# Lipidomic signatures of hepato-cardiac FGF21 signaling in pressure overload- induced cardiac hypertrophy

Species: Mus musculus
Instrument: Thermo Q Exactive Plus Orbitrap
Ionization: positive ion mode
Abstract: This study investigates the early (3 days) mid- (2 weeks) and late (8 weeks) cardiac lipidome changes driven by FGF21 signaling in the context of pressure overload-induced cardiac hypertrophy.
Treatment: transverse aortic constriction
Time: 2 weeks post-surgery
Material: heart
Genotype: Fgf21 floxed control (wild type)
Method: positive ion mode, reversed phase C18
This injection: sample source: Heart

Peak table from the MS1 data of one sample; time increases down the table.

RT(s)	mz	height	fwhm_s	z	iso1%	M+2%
679	790.574	5.5e5	19	1	44	-
679	918.686	9.4e4	10	1	51	-
680	576.571	2.6e5	14	-	-	-
682	804.590	1.4e5	14	1	50	-
682	732.591	1.0e5	19	-	-	-
682	849.604	8.4e4	13	-	-	-
682	802.561	7.7e4	21	-	-	-
683	809.589	1.3e5	18	-	-	-
683	577.575	7.8e4	14	-	-	-
684	704.560	2.8e5	19	-	-	-
685	724.609	1.2e5	18	1	57	-
686	721.508	8.9e4	24	-	-	-
687	806.637	1.8e5	17	-	-	-
687	195.123	1.5e5	15	-	-	-
687	783.101	8.0e4	10	2	106	-
687	895.710	7.8e4	14	-	-	-
687	211.193	7.3e4	21	-	-	-
688	820.653	1.2e6	17	1	48	13
688	798.636	1.4e5	31	1	50	-
689	869.559	1.5e5	11	1	43	-
689	794.603	1.5e5	33	-	-	-
689	852.570	9.9e4	15	1	73	-
689	785.084	8.2e4	7	-	-	-
689	639.496	7.9e4	8	-	-	-
690	634.541	3.6e5	12	1	39	-
691	225.209	9.4e4	20	-	-	-
692	820.585	4.9e5	15	1	49	-
694	865.651	4.6e5	18	1	39	9
694	786.585	1.6e5	9	1	54	-
694	798.089	9.7e4	11	-	-	-
695	195.122	1.6e5	4	-	-	-
697	768.577	1.8e5	9	1	47	-
698	758.606	1.7e5	18	-	-	-
698	1490.150	1.1e5	13	1	90	-
699	750.541	5.3e5	13	1	47	-
699	876.648	7.6e4	11	1	72	-
700	184.073	1.1e6	5	-	-	-
700	914.662	1.4e5	13	1	50	-
700	829.679	6.7e4	13	1	77	-
701	833.650	8.1e5	14	1	52	12
701	661.559	2.4e5	12	-	-	-
701	587.539	9.8e4	13	-	-	-
701	269.211	7.0e4	181	-	-	-
702	847.654	1.2e5	27	-	-	-
702	849.620	1.2e5	21	-	-	-
702	815.660	1.0e5	12	-	-	-
702	1456.107	6.7e4	8	1	126	-
703	754.575	1.6e6	13	1	48	12
703	850.631	7.0e5	15	1	49	17
703	731.567	2.0e5	12	-	-	-
703	185.076	8.4e4	18	-	-	-
703	677.465	7.6e4	12	-	-	-
704	660.556	4.6e5	15	-	-	-
704	573.068	1.3e5	10	-	-	-
704	799.605	1.2e5	18	-	-	-
704	1204.398	1.1e5	15	-	-	-
704	1202.921	1.0e5	12	-	-	-
704	793.627	9.2e4	23	-	-	-
704	849.678	8.4e4	27	-	-	-
705	164.143	4.3e5	251	1	18	-
705	195.122	1.8e5	10	-	-	-
705	858.094	1.3e5	13	2	123	-
705	186.196	7.8e4	164	-	-	-
705	850.612	7.7e4	12	-	-	-
705	835.585	7.4e4	9	-	-	-
706	786.642	1.4e6	11	1	37	-
706	758.570	9.1e5	15	1	46	-
706	832.652	3.4e5	28	-	-	-
706	742.612	1.1e5	23	-	-	-
706	197.278	1.0e5	16	-	-	-
706	823.607	9.4e4	20	-	-	-
706	677.716	9.1e4	11	-	-	-
706	1211.380	8.2e4	11	-	-	-
706	184.073	1.4e6	7	-	-	-
706	847.672	1.2e6	31	-	-	-
706	807.633	1.1e6	20	1	53	-
706	921.725	1.7e5	31	-	-	-
706	572.400	1.3e5	13	3	125	-
706	808.090	7.5e4	21	-	-	-
707	826.631	3.3e5	19	1	56	-
707	1203.423	7.9e4	17	2	122	-
707	836.544	7.2e4	5	-	-	-
708	1205.406	1.3e5	16	-	-	-
708	856.640	1.2e5	17	1	54	-
708	891.538	1.0e5	33	-	-	-
708	1210.879	9.4e4	13	-	-	-
708	767.580	9.0e4	18	-	-	-
708	551.632	8.8e4	44	-	-	-
708	802.571	6.8e4	28	-	-	-
709	780.592	1.2e6	13	1	46	10
709	809.115	1.2e5	11	2	60	-
710	809.639	1.6e5	16	-	-	-
710	817.075	7.1e4	19	2	118	-
710	790.574	1.0e6	14	1	71	16
710	550.628	2.1e5	25	-	-	-
710	1204.903	1.4e5	18	1	75	-
710	800.107	1.1e5	22	-	-	-
710	602.587	8.0e4	13	-	-	-
711	816.590	7.5e4	12	-	-	-
712	811.097	2.0e5	21	-	-	-
